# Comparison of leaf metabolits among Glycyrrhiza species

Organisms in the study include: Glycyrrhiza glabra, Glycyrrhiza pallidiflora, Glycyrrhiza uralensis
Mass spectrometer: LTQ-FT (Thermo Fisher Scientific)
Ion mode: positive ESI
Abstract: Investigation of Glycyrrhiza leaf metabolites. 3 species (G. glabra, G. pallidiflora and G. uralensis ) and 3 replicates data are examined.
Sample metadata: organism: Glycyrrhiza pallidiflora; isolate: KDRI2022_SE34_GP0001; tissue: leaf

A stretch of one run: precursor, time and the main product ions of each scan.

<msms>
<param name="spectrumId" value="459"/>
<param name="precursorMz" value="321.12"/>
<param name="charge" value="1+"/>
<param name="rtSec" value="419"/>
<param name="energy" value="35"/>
<x>159.14 185.09 303.18 191.19 277.03 246.17 311.88 243.15 263.04 227.13 302.08 145.17 245.47 285.19 175.10 261.19 192.25 203.08</x>
<i>100 44 34 14 11 11 8 7 7 7 6 6 6 5 5 5 4 4</i>
</msms>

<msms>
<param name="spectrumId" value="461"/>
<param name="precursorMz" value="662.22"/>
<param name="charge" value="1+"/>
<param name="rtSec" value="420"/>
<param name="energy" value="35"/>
<x>478.97 305.10 287.02 450.84 530.01 626.46 415.07 608.23 558.30 644.36 590.98 259.23 482.21 240.99 632.57 322.84 500.68 376.34</x>
<i>100 62 50 38 23 19 19 14 14 14 12 11 11 10 10 10 10 10</i>
</msms>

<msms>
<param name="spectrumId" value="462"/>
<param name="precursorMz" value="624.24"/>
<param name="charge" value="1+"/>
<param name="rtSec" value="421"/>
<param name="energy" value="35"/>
<x>411.28 607.32 412.40 413.13 454.26 380.48 285.05 463.41 379.00 396.34 314.20 294.93 572.14 565.08 345.15 581.33 492.15 344.50</x>
<i>100 90 47 37 21 20 16 12 11 10 8 7 7 7 7 6 6 6</i>
</msms>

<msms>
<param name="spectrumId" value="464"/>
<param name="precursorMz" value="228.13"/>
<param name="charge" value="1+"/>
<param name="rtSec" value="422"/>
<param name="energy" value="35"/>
<x>169.10</x>
<i>100</i>
</msms>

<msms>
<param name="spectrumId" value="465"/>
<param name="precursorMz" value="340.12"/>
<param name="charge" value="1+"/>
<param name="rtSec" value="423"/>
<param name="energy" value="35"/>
<x>322.03 175.02 188.99 304.87 287.10 171.09 157.02 304.19</x>
<i>100 54 33 15 14 10 9 7</i>
</msms>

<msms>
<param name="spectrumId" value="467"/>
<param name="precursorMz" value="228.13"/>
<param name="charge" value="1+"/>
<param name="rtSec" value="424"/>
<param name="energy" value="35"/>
<x>169.10</x>
<i>100</i>
</msms>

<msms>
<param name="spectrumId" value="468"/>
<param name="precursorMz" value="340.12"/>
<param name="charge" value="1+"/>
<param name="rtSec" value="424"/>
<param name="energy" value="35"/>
<x>322.05 175.01 189.07 304.64 287.11 157.09 171.07</x>
<i>100 52 32 21 13 10 9</i>
</msms>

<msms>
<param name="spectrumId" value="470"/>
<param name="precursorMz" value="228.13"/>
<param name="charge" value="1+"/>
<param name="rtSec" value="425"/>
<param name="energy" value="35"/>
<x>169.09</x>
<i>100</i>
</msms>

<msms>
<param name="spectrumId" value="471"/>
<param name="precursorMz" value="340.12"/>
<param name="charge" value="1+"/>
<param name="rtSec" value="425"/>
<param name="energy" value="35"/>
<x>322.04 174.95 189.04 286.92 304.92 171.09 157.06 304.22</x>
<i>100 49 34 18 16 10 9 5</i>
</msms>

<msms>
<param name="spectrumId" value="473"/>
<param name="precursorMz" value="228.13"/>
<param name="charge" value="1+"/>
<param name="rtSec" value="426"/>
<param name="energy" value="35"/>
<x>169.11</x>
<i>100</i>
</msms>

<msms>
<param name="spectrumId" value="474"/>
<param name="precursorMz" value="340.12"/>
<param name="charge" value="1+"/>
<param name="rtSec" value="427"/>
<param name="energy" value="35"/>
<x>322.03 175.03 188.97 304.79 287.12 171.07 157.11</x>
<i>100 58 33 20 14 9 9</i>
</msms>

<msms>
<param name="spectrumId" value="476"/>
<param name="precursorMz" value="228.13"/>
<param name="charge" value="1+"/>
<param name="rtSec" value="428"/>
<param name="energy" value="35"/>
<x>169.11</x>
<i>100</i>
</msms>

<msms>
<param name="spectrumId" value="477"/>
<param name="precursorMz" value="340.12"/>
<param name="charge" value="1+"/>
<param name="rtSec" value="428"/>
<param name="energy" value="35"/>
<x>322.06 174.97 188.97 286.95 304.96 171.11 157.10 304.17 308.03</x>
<i>100 53 34 17 16 10 8 8 5</i>
</msms>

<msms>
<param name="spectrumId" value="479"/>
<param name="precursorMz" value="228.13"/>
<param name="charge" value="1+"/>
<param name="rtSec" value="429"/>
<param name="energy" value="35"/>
<x>169.10</x>
<i>100</i>
</msms>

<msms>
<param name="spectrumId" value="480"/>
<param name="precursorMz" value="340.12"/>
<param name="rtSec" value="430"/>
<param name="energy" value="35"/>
<x>322.07 174.97 188.98 287.00 304.90 157.12 171.01 304.19 308.01</x>
<i>100 55 32 18 12 10 9 9 7</i>
</msms>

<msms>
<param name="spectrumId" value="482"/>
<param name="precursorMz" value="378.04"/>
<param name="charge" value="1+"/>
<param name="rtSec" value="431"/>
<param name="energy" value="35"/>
<x>309.96</x>
<i>100</i>
</msms>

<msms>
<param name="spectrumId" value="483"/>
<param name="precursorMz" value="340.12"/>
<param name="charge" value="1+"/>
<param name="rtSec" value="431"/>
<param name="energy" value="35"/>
<x>322.06 174.97 189.01 304.89 286.99 308.01 171.04 157.05</x>
<i>100 53 36 18 16 12 10 10</i>
</msms>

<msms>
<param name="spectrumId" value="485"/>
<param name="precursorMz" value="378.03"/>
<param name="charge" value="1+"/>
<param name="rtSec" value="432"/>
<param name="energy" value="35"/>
<x>309.98</x>
<i>100</i>
</msms>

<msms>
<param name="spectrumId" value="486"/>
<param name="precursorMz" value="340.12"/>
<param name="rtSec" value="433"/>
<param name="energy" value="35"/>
<x>322.07 174.99 188.99 304.72 307.98 287.10 170.99 157.05 144.14</x>
<i>100 53 36 22 20 15 9 9 7</i>
</msms>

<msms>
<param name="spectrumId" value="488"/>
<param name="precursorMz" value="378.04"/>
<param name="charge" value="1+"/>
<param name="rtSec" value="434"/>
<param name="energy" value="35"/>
<x>309.96</x>
<i>100</i>
</msms>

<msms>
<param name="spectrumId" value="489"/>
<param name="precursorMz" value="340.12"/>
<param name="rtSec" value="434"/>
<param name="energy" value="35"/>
<x>322.06 174.97 189.02 308.04 304.66 287.12 171.05 157.09 144.20</x>
<i>100 53 36 24 22 15 8 8 7</i>
</msms>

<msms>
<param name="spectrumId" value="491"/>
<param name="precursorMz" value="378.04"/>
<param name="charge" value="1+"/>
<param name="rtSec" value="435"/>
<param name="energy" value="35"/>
<x>309.96</x>
<i>100</i>
</msms>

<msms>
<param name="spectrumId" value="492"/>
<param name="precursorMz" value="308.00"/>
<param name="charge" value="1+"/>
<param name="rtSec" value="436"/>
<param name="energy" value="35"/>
<x>280.01 244.05 265.95 201.96 179.07 245.07 209.17 175.00 290.06 208.10 180.11 288.99</x>
<i>100 91 50 32 15 14 9 9 8 7 4 4</i>
</msms>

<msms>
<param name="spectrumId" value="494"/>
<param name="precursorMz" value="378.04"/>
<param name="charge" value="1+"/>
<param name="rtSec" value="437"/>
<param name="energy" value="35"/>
<x>309.96</x>
<i>100</i>
</msms>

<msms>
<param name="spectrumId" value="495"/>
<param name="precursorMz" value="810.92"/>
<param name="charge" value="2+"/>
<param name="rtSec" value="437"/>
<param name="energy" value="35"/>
<x>736.56 679.83 680.44 1164.53 666.08 722.59 787.87 737.42 1165.53 793.62 788.52 1221.52 1065.47 727.74 994.43 1222.57 1066.54</x>
<i>100 30 23 17 15 12 11 11 10 9 8 8 7 6 5 4 4</i>
</msms>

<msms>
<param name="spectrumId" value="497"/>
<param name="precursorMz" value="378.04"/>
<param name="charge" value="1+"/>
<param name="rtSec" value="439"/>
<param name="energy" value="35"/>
<x>309.97</x>
<i>100</i>
</msms>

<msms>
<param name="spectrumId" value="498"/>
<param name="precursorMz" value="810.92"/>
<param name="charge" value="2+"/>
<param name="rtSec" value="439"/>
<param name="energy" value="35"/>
<x>736.38 737.01 679.85 680.51 788.15 1164.52 1165.55 722.41 665.84 1221.55 723.03 1065.53 793.64 666.60 727.72 994.43 801.72 1222.62</x>
<i>100 76 63 36 31 30 17 15 15 13 13 12 11 11 8 8 8 8</i>
</msms>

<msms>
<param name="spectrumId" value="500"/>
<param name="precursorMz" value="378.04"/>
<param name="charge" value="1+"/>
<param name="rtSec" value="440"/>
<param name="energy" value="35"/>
<x>310.00</x>
<i>100</i>
</msms>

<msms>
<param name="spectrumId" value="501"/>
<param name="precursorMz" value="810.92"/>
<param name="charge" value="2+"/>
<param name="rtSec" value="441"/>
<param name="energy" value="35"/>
<x>736.36 737.02 679.85 680.49 1164.47 722.58 666.02 787.85 1165.51 788.47 1221.59 1065.52 793.18 728.07 994.48 794.01 1222.60 1066.49</x>
<i>100 73 55 32 29 24 21 19 17 14 13 13 11 7 6 6 6 6</i>
</msms>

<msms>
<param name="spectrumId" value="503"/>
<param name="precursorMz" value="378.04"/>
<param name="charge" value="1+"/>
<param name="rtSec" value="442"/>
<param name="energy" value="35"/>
<x>309.98</x>
<i>100</i>
</msms>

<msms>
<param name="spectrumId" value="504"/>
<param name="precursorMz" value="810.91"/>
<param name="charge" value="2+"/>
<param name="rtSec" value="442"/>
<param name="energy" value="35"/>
<x>736.37 680.04 737.01 788.14 1164.56 666.09 1165.55 722.41 1065.50 793.51 1221.54 723.04 727.70 1222.54 1066.54 681.04 994.46 801.62</x>
<i>100 87 72 34 30 22 15 13 13 12 12 10 8 7 7 6 6 5</i>
</msms>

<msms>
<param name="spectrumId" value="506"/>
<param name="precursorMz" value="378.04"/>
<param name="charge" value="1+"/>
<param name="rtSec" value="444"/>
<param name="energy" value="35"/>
<x>309.96</x>
<i>100</i>
</msms>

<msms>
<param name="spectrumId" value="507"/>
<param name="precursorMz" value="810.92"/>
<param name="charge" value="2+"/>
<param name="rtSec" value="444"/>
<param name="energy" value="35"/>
<x>736.38 737.01 679.80 680.46 1164.56 666.08 722.57 788.52 1165.56 787.90 1065.48 1221.54 727.74 793.39 1222.56 792.74 994.43 1066.54</x>
<i>100 86 56 45 31 26 24 18 17 17 14 13 10 8 8 7 6 6</i>
</msms>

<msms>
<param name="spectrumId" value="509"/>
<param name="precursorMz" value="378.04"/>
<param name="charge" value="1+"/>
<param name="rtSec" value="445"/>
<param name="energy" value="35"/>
<x>309.97</x>
<i>100</i>
</msms>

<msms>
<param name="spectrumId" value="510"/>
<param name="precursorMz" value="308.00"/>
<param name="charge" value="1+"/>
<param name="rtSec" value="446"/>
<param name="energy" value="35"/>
<x>280.06 244.04 265.95 202.04 245.12 209.17 208.08 175.00 289.99 179.07 288.97</x>
<i>100 87 49 30 13 9 9 8 8 4 4</i>
</msms>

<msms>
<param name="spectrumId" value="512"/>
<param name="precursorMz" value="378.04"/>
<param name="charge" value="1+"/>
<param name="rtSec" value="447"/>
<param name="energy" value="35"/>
<x>309.97</x>
<i>100</i>
</msms>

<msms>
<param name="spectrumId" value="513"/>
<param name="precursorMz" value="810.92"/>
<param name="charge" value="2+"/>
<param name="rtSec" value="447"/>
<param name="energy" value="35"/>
<x>736.57 679.82 680.46 1164.53 722.61 787.89 1165.54 788.57 665.85 793.62 1221.55 737.47 666.52 1065.47 727.67 801.68 994.45</x>
<i>100 31 27 17 16 10 9 9 8 8 7 7 7 7 4 4 4</i>
</msms>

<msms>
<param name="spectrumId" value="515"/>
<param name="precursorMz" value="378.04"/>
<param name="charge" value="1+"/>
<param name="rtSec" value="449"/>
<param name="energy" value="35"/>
<x>309.96</x>
<i>100</i>
</msms>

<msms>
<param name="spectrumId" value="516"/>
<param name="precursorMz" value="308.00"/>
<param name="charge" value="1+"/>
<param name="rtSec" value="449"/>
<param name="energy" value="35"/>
<x>280.05 244.05 265.94 201.98 245.07 209.10 175.10 208.10 290.06</x>
<i>100 89 49 29 13 9 8 8 7</i>
</msms>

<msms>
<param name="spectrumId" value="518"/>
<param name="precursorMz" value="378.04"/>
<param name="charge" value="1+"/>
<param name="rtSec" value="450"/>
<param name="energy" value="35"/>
<x>309.96</x>
<i>100</i>
</msms>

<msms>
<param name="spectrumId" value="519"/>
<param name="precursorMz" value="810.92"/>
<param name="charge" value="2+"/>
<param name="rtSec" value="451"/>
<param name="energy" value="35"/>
<x>736.35 737.01 679.82 680.46 788.17 1164.58 666.13 722.64 1165.61 793.60 1221.53 1065.47 1066.52 994.46 728.01 1222.59 801.59</x>
<i>100 77 50 42 36 31 26 24 15 14 13 12 8 8 7 7 6</i>
</msms>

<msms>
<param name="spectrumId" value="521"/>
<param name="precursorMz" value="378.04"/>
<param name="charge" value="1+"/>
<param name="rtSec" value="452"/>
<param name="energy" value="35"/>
<x>309.98</x>
<i>100</i>
</msms>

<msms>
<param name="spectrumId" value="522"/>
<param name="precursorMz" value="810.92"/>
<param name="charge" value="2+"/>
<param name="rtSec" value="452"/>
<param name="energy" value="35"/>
<x>736.64 679.85 680.52 1164.53 722.74 788.08 666.05 793.51 1165.53 1065.49 1221.56 728.05 801.67 994.48</x>
<i>100 34 23 16 16 14 13 10 10 7 6 5 4 4</i>
</msms>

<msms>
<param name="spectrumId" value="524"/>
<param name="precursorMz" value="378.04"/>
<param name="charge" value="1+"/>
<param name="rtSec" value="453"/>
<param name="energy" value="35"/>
<x>309.98</x>
<i>100</i>
</msms>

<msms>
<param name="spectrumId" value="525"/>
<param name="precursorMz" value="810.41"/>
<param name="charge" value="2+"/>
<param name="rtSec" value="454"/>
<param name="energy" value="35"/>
<x>736.36 737.03 679.82 680.47 788.11 1164.52 666.05 722.39 1165.57 1065.48 1221.55 793.23 723.05 727.66 1222.56 1066.53 994.46 801.77</x>
<i>100 73 46 44 30 29 22 17 15 13 12 11 10 8 8 7 6 6</i>
</msms>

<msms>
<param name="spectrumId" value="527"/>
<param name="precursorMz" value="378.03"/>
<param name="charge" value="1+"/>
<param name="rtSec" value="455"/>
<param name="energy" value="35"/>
<x>309.97</x>
<i>100</i>
</msms>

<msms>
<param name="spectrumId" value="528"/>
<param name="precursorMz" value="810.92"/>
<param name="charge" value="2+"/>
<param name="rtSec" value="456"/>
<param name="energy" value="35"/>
<x>736.59 680.06 1164.51 666.07 722.58 1165.58 787.85 788.61 1221.58 793.14 1065.48 737.47 727.74 1222.68</x>
<i>100 51 17 15 12 10 10 9 8 8 7 7 6 4</i>
</msms>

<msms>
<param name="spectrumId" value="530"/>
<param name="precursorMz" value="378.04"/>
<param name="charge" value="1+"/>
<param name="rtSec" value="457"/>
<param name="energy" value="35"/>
<x>309.98</x>
<i>100</i>
</msms>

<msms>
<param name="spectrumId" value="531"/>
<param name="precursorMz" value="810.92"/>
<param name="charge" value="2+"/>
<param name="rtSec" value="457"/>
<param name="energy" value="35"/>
<x>736.57 679.79 680.44 1164.52 787.92 666.06 722.61 737.45 1165.54 788.58 1065.45 1221.54 793.23 727.70 1222.62 1066.46</x>
<i>100 28 25 18 13 13 13 8 8 8 7 7 7 5 4 4</i>
</msms>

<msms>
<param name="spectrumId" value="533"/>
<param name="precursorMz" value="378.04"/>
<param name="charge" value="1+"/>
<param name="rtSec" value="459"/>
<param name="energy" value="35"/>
<x>309.99</x>
<i>100</i>
</msms>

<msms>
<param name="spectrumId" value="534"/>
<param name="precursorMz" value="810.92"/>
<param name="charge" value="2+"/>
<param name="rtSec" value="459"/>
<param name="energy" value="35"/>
<x>736.57 680.08 1164.52 722.70 787.85 793.66 1165.57 665.86 788.63 1221.56 1065.44 737.48 666.49 727.84 1066.44 994.41 1222.58</x>
<i>100 49 18 14 12 10 9 9 8 8 7 7 6 5 4 4 4</i>
</msms>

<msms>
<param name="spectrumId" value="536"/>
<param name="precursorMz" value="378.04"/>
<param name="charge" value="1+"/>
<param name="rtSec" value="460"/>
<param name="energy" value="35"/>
<x>309.96</x>
<i>100</i>
</msms>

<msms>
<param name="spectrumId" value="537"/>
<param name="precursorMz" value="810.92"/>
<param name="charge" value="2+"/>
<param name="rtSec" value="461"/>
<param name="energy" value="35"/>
<x>736.59 679.81 680.46 1164.51 722.62 666.12 787.89 1165.58 788.65 737.47 1221.55 1065.47 793.46 1222.58 727.60</x>
<i>100 30 26 16 16 14 12 10 10 9 8 7 5 5 4</i>
</msms>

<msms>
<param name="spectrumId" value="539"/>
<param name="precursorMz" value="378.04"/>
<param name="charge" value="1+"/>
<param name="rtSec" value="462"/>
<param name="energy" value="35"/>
<x>309.96</x>
<i>100</i>
</msms>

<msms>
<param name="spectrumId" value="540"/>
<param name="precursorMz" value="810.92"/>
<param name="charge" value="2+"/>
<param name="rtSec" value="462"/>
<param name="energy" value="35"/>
<x>736.58 680.03 1164.50 788.10 666.09 722.60 1165.55 793.20 1221.57 737.44 1065.51 680.99 994.44 801.73 1222.59</x>
<i>100 49 18 18 14 14 9 8 7 7 6 6 5 5 4</i>
</msms>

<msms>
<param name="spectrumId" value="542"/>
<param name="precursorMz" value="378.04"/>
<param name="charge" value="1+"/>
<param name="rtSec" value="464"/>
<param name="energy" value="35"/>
<x>309.98</x>
<i>100</i>
</msms>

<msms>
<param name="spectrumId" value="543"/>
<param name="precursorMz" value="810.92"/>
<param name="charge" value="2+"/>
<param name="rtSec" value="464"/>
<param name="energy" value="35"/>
<x>736.38 680.08 737.02 788.10 1164.52 666.06 722.70 1165.54 793.24 1065.52 1221.53 1222.54 1066.52 681.00 801.68 994.44 728.19 794.08</x>
<i>100 88 74 31 26 21 20 15 12 12 11 8 7 7 7 6 6 6</i>
</msms>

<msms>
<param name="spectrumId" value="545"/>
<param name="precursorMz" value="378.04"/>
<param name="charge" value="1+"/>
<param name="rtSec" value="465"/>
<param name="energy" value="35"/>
<x>309.98</x>
<i>100</i>
</msms>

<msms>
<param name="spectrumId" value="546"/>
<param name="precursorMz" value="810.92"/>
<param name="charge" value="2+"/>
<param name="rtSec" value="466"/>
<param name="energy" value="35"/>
<x>736.36 737.00 679.86 680.50 788.12 1164.54 666.13 1165.57 722.42 1221.53 1065.50 793.81 723.07 727.68 792.99 1222.59 1066.47 994.43</x>
<i>100 70 53 35 29 24 23 17 16 12 11 10 9 7 7 6 6 5</i>
</msms>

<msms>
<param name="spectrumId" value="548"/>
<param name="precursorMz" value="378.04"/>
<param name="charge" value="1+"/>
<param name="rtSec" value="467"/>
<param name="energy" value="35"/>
<x>309.98</x>
<i>100</i>
</msms>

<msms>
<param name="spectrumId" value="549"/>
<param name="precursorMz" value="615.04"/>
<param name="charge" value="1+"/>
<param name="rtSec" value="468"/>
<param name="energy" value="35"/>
<x>422.98 404.98</x>
<i>100 16</i>
</msms>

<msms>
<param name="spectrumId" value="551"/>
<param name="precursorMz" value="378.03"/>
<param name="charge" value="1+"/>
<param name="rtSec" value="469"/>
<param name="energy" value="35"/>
<x>309.95</x>
<i>100</i>
</msms>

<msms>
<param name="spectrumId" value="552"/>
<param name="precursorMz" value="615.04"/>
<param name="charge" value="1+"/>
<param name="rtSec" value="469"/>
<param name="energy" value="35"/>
<x>422.98 404.98</x>
<i>100 17</i>
</msms>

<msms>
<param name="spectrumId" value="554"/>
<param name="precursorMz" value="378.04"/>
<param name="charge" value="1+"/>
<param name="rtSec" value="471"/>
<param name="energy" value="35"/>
<x>309.98</x>
<i>100</i>
</msms>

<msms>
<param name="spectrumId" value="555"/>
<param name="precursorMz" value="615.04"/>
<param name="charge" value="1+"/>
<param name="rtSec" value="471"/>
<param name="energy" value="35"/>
<x>422.97 405.00</x>
<i>100 17</i>
</msms>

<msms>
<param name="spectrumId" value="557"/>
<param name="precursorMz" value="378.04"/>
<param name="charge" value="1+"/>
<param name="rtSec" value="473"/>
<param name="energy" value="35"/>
<x>309.94</x>
<i>100</i>
</msms>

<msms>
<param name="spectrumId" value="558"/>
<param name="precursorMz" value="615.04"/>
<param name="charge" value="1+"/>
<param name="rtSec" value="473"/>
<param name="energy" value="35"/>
<x>423.00 404.99</x>
<i>100 16</i>
</msms>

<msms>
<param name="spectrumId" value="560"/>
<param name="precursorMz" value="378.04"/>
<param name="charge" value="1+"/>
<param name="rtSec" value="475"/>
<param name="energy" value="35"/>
<x>309.98</x>
<i>100</i>
</msms>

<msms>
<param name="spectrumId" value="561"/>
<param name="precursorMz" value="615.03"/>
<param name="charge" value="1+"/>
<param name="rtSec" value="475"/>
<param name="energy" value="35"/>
<x>422.96 405.01</x>
<i>100 18</i>
</msms>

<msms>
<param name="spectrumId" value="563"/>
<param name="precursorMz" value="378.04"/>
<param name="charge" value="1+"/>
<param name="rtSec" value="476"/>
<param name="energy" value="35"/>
<x>309.98</x>
<i>100</i>
</msms>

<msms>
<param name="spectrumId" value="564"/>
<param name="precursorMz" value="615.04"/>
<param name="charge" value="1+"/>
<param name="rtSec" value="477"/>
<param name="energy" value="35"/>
<x>422.98 404.98</x>
<i>100 16</i>
</msms>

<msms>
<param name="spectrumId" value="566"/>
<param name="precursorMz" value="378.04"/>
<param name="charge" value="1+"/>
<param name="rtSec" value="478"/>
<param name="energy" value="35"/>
<x>309.96</x>
<i>100</i>
</msms>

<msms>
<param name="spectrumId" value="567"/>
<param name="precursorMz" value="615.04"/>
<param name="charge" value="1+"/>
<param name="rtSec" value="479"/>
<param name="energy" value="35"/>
<x>422.96 404.99</x>
<i>100 16</i>
</msms>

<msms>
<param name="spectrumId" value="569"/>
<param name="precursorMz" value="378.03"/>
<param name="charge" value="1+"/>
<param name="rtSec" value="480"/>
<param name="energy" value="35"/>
<x>309.93</x>
<i>100</i>
</msms>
